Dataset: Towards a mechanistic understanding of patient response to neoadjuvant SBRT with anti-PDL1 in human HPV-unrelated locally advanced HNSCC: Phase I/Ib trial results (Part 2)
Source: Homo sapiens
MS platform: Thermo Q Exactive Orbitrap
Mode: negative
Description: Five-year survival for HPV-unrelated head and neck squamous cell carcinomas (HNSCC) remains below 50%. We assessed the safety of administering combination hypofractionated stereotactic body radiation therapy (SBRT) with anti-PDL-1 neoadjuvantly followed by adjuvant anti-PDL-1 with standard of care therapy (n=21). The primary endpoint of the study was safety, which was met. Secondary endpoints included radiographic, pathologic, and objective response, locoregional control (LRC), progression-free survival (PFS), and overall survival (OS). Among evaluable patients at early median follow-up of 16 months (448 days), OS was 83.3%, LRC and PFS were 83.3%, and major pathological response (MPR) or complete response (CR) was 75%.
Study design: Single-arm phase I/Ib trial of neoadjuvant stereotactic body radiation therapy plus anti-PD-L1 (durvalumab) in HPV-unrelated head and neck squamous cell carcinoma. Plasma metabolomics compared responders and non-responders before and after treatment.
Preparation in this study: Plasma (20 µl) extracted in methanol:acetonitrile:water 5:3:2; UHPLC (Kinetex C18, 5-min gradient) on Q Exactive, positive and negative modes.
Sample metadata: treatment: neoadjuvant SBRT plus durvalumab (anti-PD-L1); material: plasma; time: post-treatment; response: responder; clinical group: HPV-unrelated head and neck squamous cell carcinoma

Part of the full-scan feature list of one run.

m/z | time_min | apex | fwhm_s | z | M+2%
115.039 | 1.74 | 1.7e5 | 16 | - | -
69.008 | 1.74 | 1.5e5 | 3 | - | -
155.070 | 1.74 | 1.5e5 | 2 | - | -
227.129 | 1.74 | 1.4e5 | 2 | - | -
315.127 | 1.74 | 1.3e5 | 1 | - | -
624.339 | 1.74 | 1.3e5 | 1 | - | -
528.263 | 1.74 | 1.3e5 | 1 | - | -
153.091 | 1.74 | 1.3e5 | 1 | - | -
151.039 | 1.74 | 1.3e5 | 1 | - | -
298.807 | 1.74 | 9.7e4 | 4 | - | -
223.097 | 1.74 | 9.5e4 | 2 | - | -
183.102 | 1.74 | 9.1e4 | 3 | - | -
114.018 | 1.74 | 7.4e4 | 59 | - | -
130.065 | 1.74 | 7.4e4 | 2 | - | -
213.086 | 1.74 | 7.2e4 | 3 | - | -
525.270 | 1.74 | 6.4e4 | 1 | - | -
193.910 | 1.74 | 6.1e4 | 40 | - | -
227.092 | 1.74 | 5.7e4 | 2 | - | -
113.059 | 1.74 | 3.7e4 | 5 | - | -
116.024 | 1.74 | 3.5e4 | 4 | - | -
110.023 | 1.74 | 3.4e4 | 23 | - | -
146.035 | 1.74 | 2.6e4 | 4 | - | -
79.955 | 1.75 | 2.4e5 | 1 | - | -
185.074 | 1.75 | 2.4e5 | 2 | - | -
583.312 | 1.75 | 2.3e5 | 3 | 1 | -
289.165 | 1.75 | 1.3e5 | 2 | - | -
185.081 | 1.75 | 1.2e5 | 3 | - | -
158.117 | 1.75 | 1.1e5 | 1 | - | -
481.244 | 1.75 | 9.5e4 | 2 | - | -
462.177 | 1.75 | 8.0e4 | 1 | - | -
198.113 | 1.75 | 5.1e4 | 2 | - | -
122.023 | 1.75 | 3.8e4 | 5 | - | -
164.045 | 1.75 | 3.3e4 | 51 | - | -
192.926 | 1.75 | 3.0e4 | 7 | - | -
387.185 | 1.75 | 1.5e5 | 1 | - | -
192.082 | 1.75 | 1.4e5 | 2 | - | -
291.152 | 1.75 | 1.1e5 | 2 | - | -
464.301 | 1.75 | 1.0e5 | 1 | - | -
168.102 | 1.75 | 5.2e4 | 1 | - | -
136.039 | 1.75 | 3.6e4 | 4 | - | -
